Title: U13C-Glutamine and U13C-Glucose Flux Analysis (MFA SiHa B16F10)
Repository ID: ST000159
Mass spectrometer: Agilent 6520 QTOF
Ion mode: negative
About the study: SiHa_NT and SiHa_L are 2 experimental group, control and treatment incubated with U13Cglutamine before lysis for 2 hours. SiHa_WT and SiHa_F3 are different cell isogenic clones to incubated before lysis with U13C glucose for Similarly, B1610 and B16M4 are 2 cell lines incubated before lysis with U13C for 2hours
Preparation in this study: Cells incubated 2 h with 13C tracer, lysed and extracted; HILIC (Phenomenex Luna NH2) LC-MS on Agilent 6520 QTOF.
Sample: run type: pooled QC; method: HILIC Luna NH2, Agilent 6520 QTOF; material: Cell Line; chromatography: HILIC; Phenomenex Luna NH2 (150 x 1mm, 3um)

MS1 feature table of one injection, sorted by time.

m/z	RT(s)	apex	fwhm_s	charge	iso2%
247.990	972	1.5e3	7	-	-
193.062	973	2.0e3	23	-	-
349.988	974	3.0e3	8	-	-
233.050	974	2.2e3	11	-	-
147.035	974	1.9e3	29	-	-
502.993	974	1.2e3	4	-	-
121.038	975	2.5e3	16	-	-
161.053	975	2.0e3	6	-	-
351.978	975	2.0e3	4	-	-
253.026	975	1.4e3	10	-	-
883.056	976	1.2e3	12	-	-
444.084	977	2.2e3	8	-	-
74.031	977	2.1e3	13	-	-
432.268	977	1.4e3	26	-	-
365.996	977	1.2e3	9	-	-
861.075	978	2.0e3	11	1	-
122.975	978	1.6e3	24	-	-
258.931	979	3.5e3	8	-	-
118.022	979	2.9e3	18	-	-
839.093	979	2.8e3	12	1	-
255.238	979	1.5e3	25	-	-
188.946	979	1.4e3	18	-	-
71.020	980	3.0e3	18	-	-
138.997	980	2.6e3	14	-	-
210.922	981	1.3e3	13	-	-
672.027	982	1.6e3	20	-	-
116.015	982	1.3e3	20	-	-
569.085	982	1.2e3	7	-	-
337.907	983	1.4e3	13	-	-
319.983	983	1.2e3	19	-	-
285.106	984	2.1e3	14	-	-
98.958	984	1.9e3	24	-	-
111.027	984	1.9e3	14	-	-
309.084	984	1.2e3	10	-	-
313.976	985	3.3e3	10	-	-
134.979	985	2.0e3	25	-	-
323.038	985	1.9e3	7	-	-
392.954	985	1.7e3	8	-	-
306.554	985	1.6e3	15	-	-
632.075	985	1.6e3	11	-	-
367.095	985	1.2e3	8	-	-
646.034	985	1.2e3	22	-	-
300.056	985	1.2e3	13	-	-
317.983	986	3.6e3	22	-	-
666.015	986	3.2e3	22	-	-
176.989	986	3.2e3	19	-	-
305.050	986	3.1e3	10	-	-
636.085	986	2.6e3	16	-	-
616.115	986	2.6e3	8	-	-
633.076	986	2.6e3	22	-	-
254.969	986	2.4e3	18	-	-
620.120	986	2.0e3	20	-	-
354.062	986	2.0e3	4	-	-
132.036	986	1.5e3	11	-	-
621.127	986	1.4e3	13	-	-
132.943	986	1.3e3	22	-	-
957.965	986	1.2e3	9	-	-
590.050	986	1.2e3	7	-	-
316.977	987	3.8e3	21	-	-
634.079	987	3.2e3	20	-	-
610.086	987	3.1e3	21	-	-
138.990	987	3.1e3	4	-	-
305.550	987	2.0e3	16	-	-
594.055	987	1.6e3	20	-	-
615.094	988	3.1e3	4	-	-
357.092	988	1.3e3	26	-	-
603.006	989	2.4e3	22	-	-
469.047	989	2.1e3	17	-	-
784.150	989	1.9e3	20	-	-
600.076	989	1.8e3	16	-	-
645.036	989	1.7e3	21	-	-
597.068	989	1.4e3	19	-	-
639.089	989	1.4e3	20	-	-
598.068	990	4.0e3	19	-	-
231.031	990	1.6e3	11	-	-
957.971	990	1.6e3	132	-	-
595.058	990	1.5e3	18	-	-
430.099	990	1.4e3	16	-	-
241.147	990	1.4e3	14	-	-
261.040	990	1.4e3	20	-	-
624.987	990	1.2e3	21	-	-
156.952	991	3.2e3	4	-	-
522.044	991	2.1e3	20	-	-
287.543	991	1.6e3	12	-	-
229.016	991	1.6e3	6	-	-
590.039	991	1.5e3	17	1	-
186.980	991	1.4e3	24	-	-
283.271	991	1.2e3	24	-	-
436.963	991	1.2e3	17	-	-
171.010	992	2.9e3	17	-	-
528.065	992	2.0e3	23	-	-
304.060	992	1.8e3	22	-	-
112.942	992	1.5e3	5	-	-
463.038	992	1.3e3	25	-	-
788.028	992	1.2e3	15	1	-
459.043	992	1.2e3	18	-	-
574.082	993	3.9e3	19	-	-
329.975	993	2.4e3	15	-	-
251.998	993	1.4e3	13	-	-
599.071	993	1.3e3	22	-	-
